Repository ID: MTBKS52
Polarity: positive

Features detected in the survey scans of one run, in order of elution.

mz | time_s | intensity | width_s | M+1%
145.930 | 4 | 2.9e1 | 3 | -
107.947 | 5 | 9.1e0 | 3 | -
112.961 | 7 | 8.4e0 | 4 | -
139.961 | 8 | 8.1e0 | 2 | -
146.938 | 11 | 8.1e0 | 3 | -
117.933 | 12 | 2.5e1 | 8 | -
195.907 | 13 | 1.1e1 | 5 | -
135.940 | 13 | 1.1e1 | 10 | -
143.951 | 14 | 2.0e1 | 3 | -
142.955 | 15 | 1.5e1 | 14 | -
186.952 | 16 | 2.9e1 | 7 | -
182.963 | 17 | 9.1e0 | 5 | -
145.926 | 19 | 3.0e1 | 8 | -
117.936 | 20 | 2.1e1 | 9 | -
139.960 | 21 | 1.4e1 | 4 | -
142.963 | 22 | 1.5e1 | 4 | -
145.923 | 24 | 2.1e1 | 8 | -
142.960 | 25 | 1.2e1 | 6 | -
143.954 | 26 | 1.9e1 | 11 | -
241.877 | 26 | 9.1e0 | 4 | -
139.961 | 27 | 9.1e0 | 5 | -
143.957 | 29 | 1.8e1 | 8 | -
128.947 | 31 | 3.6e1 | 12 | -
258.880 | 31 | 1.1e1 | 8 | -
118.938 | 31 | 1.0e1 | 5 | -
186.954 | 32 | 2.6e1 | 5 | -
142.956 | 32 | 1.0e1 | 6 | -
107.948 | 33 | 9.1e0 | 4 | -
139.956 | 34 | 8.1e0 | 3 | -
117.936 | 36 | 1.9e1 | 9 | -
303.871 | 36 | 9.1e0 | 6 | -
114.967 | 37 | 9.1e0 | 5 | -
130.961 | 37 | 3.5e1 | 6 | -
139.019 | 37 | 8.1e0 | 4 | -
186.950 | 38 | 2.6e1 | 5 | -
145.928 | 40 | 2.2e1 | 5 | -
146.161 | 41 | 3.6e1 | 5 | -
527.874 | 42 | 5.6e1 | 4 | -
555.846 | 42 | 4.9e1 | 3 | -
327.886 | 42 | 4.2e1 | 4 | -
610.864 | 42 | 3.7e1 | 3 | -
129.020 | 42 | 3.3e1 | 4 | -
785.792 | 42 | 3.0e1 | 3 | -
222.901 | 42 | 3.0e1 | 4 | -
614.856 | 42 | 2.7e1 | 3 | -
110.680 | 42 | 2.0e1 | 4 | -
570.827 | 42 | 1.3e1 | 3 | -
702.772 | 43 | 5.9e1 | 3 | -
701.775 | 43 | 4.7e1 | 2 | -
301.894 | 43 | 4.1e1 | 3 | -
451.893 | 43 | 3.2e1 | 4 | -
482.842 | 43 | 2.9e1 | 3 | -
733.748 | 43 | 2.0e1 | 3 | -
787.774 | 43 | 1.6e1 | 4 | -
110.314 | 43 | 1.5e1 | 2 | -
501.871 | 43 | 1.0e1 | 3 | -
215.909 | 43 | 6.2e1 | 4 | -
483.844 | 43 | 3.5e1 | 2 | -
132.997 | 43 | 2.4e1 | 3 | -
713.789 | 43 | 1.8e1 | 4 | -
256.935 | 44 | 5.3e1 | 3 | -
100.023 | 44 | 4.6e1 | 4 | -
1057.503 | 46 | 5.8e1 | 3 | -
664.711 | 46 | 4.2e1 | 2 | -
1183.450 | 47 | 5.8e1 | 3 | -
1023.516 | 47 | 5.6e1 | 2 | -
1167.458 | 47 | 4.5e1 | 4 | -
698.664 | 47 | 4.2e1 | 2 | -
596.725 | 47 | 6.3e1 | 2 | -
1188.430 | 47 | 5.6e1 | 3 | -
989.523 | 47 | 5.4e1 | 3 | -
866.566 | 47 | 5.1e1 | 4 | -
116.031 | 50 | 3.7e1 | 2 | -
120.062 | 51 | 4.8e1 | 3 | -
285.005 | 51 | 2.5e1 | 4 | -
203.046 | 52 | 5.5e1 | 3 | -
118.083 | 52 | 5.8e1 | 3 | -
186.996 | 53 | 9.3e0 | 2 | -
159.048 | 54 | 4.7e1 | 3 | -
109.026 | 56 | 5.2e1 | 2 | -
134.041 | 56 | 4.6e1 | 6 | -
1054.290 | 56 | 4.5e1 | 3 | -
462.174 | 56 | 3.8e1 | 3 | -
945.243 | 56 | 3.3e1 | 3 | -
115.035 | 56 | 2.7e1 | 3 | -
491.165 | 57 | 4.0e1 | 4 | -
115.038 | 57 | 3.6e1 | 5 | -
189.035 | 57 | 3.4e1 | 4 | -
932.209 | 57 | 2.0e1 | 3 | -
514.111 | 57 | 4.9e1 | 3 | -
414.040 | 57 | 4.9e1 | 4 | -
577.088 | 57 | 3.9e1 | 3 | -
837.118 | 58 | 6.0e1 | 4 | -
836.106 | 58 | 5.3e1 | 3 | -
673.167 | 58 | 3.2e1 | 3 | -
370.074 | 58 | 3.2e1 | 3 | -
744.069 | 58 | 2.6e1 | 3 | -
1179.181 | 58 | 1.8e1 | 3 | -
161.086 | 58 | 2.4e1 | 4 | -
531.051 | 59 | 3.9e1 | 3 | -
537.057 | 59 | 2.1e1 | 3 | -
463.056 | 60 | 2.5e1 | 4 | -
275.981 | 61 | 3.9e1 | 6 | -
258.103 | 61 | 1.5e1 | 3 | -
530.053 | 61 | 1.3e1 | 4 | -
461.194 | 61 | 9.1e0 | 4 | -
177.957 | 62 | 1.1e1 | 3 | -
324.963 | 63 | 9.0e0 | 4 | -
322.967 | 63 | 1.9e1 | 3 | -
230.986 | 64 | 2.0e1 | 6 | -
184.067 | 64 | 9.1e0 | 6 | -
499.114 | 64 | 8.1e0 | 4 | -
460.184 | 65 | 1.7e1 | 4 | -
229.972 | 65 | 1.3e1 | 5 | -
174.894 | 65 | 8.1e0 | 4 | -
277.026 | 65 | 6.3e1 | 8 | -
531.048 | 65 | 2.4e1 | 3 | -
159.944 | 65 | 1.2e1 | 5 | -
337.075 | 65 | 8.1e0 | 5 | -
393.982 | 66 | 2.6e1 | 4 | -
177.952 | 66 | 9.0e0 | 4 | -
322.964 | 67 | 3.3e1 | 5 | -
157.008 | 67 | 3.1e1 | 17 | -
334.965 | 67 | 2.7e1 | 5 | -
361.977 | 67 | 1.5e1 | 3 | -
130.048 | 68 | 2.9e1 | 2 | -
348.057 | 69 | 2.6e1 | 4 | -
362.988 | 69 | 2.4e1 | 8 | -
146.088 | 69 | 9.1e0 | 3 | -
325.041 | 70 | 3.3e1 | 4 | -
147.077 | 70 | 1.5e1 | 4 | -
129.016 | 70 | 1.4e1 | 6 | -
383.086 | 71 | 2.2e1 | 4 | -
141.956 | 71 | 4.7e1 | 5 | -
276.119 | 71 | 3.3e1 | 6 | -
495.004 | 72 | 1.7e1 | 6 | -
128.949 | 72 | 3.0e1 | 14 | -
130.045 | 73 | 2.1e1 | 4 | -
169.981 | 73 | 9.1e0 | 4 | -
127.033 | 73 | 1.1e1 | 9 | -
247.041 | 75 | 3.1e1 | 7 | -
143.028 | 76 | 1.4e1 | 5 | -
139.033 | 76 | 8.1e0 | 4 | -
396.026 | 77 | 1.6e1 | 4 | -
145.045 | 77 | 1.0e1 | 3 | -
169.987 | 77 | 1.7e1 | 6 | -
101.020 | 78 | 2.0e1 | 4 | -
129.016 | 78 | 1.4e1 | 5 | -
189.032 | 79 | 1.9e1 | 9 | -
130.046 | 79 | 1.8e1 | 4 | -
112.049 | 79 | 1.2e1 | 3 | -
130.965 | 79 | 2.2e1 | 5 | -
161.090 | 80 | 5.4e1 | 3 | -
114.970 | 80 | 1.6e1 | 4 | -
143.953 | 80 | 1.4e1 | 11 | -
141.958 | 81 | 4.5e1 | 7 | -
285.938 | 82 | 1.4e1 | 5 | -
115.035 | 82 | 1.2e1 | 5 | -
243.986 | 82 | 8.3e0 | 5 | -
143.028 | 82 | 2.5e1 | 4 | -
104.102 | 83 | 2.0e1 | 6 | -
259.956 | 83 | 1.2e1 | 7 | -
113.959 | 84 | 2.8e1 | 4 | -
381.076 | 84 | 2.1e1 | 4 | -
269.955 | 84 | 1.8e1 | 4 | -
290.119 | 84 | 8.1e0 | 5 | -
142.957 | 85 | 9.4e0 | 4 | -
104.050 | 85 | 2.8e1 | 4 | -
157.006 | 85 | 1.9e1 | 4 | -
277.025 | 86 | 2.4e1 | 6 | -
104.053 | 86 | 2.2e1 | 6 | -
128.948 | 87 | 2.4e1 | 3 | -
143.032 | 88 | 6.4e1 | 6 | -
364.048 | 88 | 1.0e1 | 5 | -
143.029 | 89 | 6.6e1 | 4 | -
450.965 | 89 | 5.5e1 | 3 | -
405.972 | 89 | 5.3e1 | 4 | -
452.980 | 89 | 3.2e1 | 4 | -
157.012 | 89 | 6.2e1 | 5 | -
394.983 | 89 | 5.9e1 | 4 | -
147.025 | 90 | 5.2e1 | 2 | -
230.989 | 90 | 4.4e1 | 2 | -
406.140 | 90 | 3.5e1 | 3 | -
189.119 | 90 | 3.1e1 | 3 | -
322.582 | 90 | 3.0e1 | 5 | -
175.018 | 90 | 3.0e1 | 6 | -
303.983 | 90 | 1.3e1 | 4 | -
289.967 | 90 | 1.3e1 | 4 | -
348.955 | 90 | 8.1e0 | 5 | -
175.111 | 90 | 1.4e1 | 4 | -
229.151 | 91 | 5.9e1 | 5 | -
248.030 | 91 | 3.0e1 | 3 | -
210.055 | 91 | 8.1e0 | 4 | -
263.949 | 91 | 2.8e1 | 6 | -
104.107 | 91 | 1.2e1 | 4 | -
157.992 | 92 | 8.1e0 | 5 | -
166.068 | 93 | 3.3e1 | 4 | -
115.037 | 93 | 1.2e1 | 4 | -
113.961 | 93 | 2.8e1 | 11 | -
128.948 | 94 | 2.9e1 | 6 | -
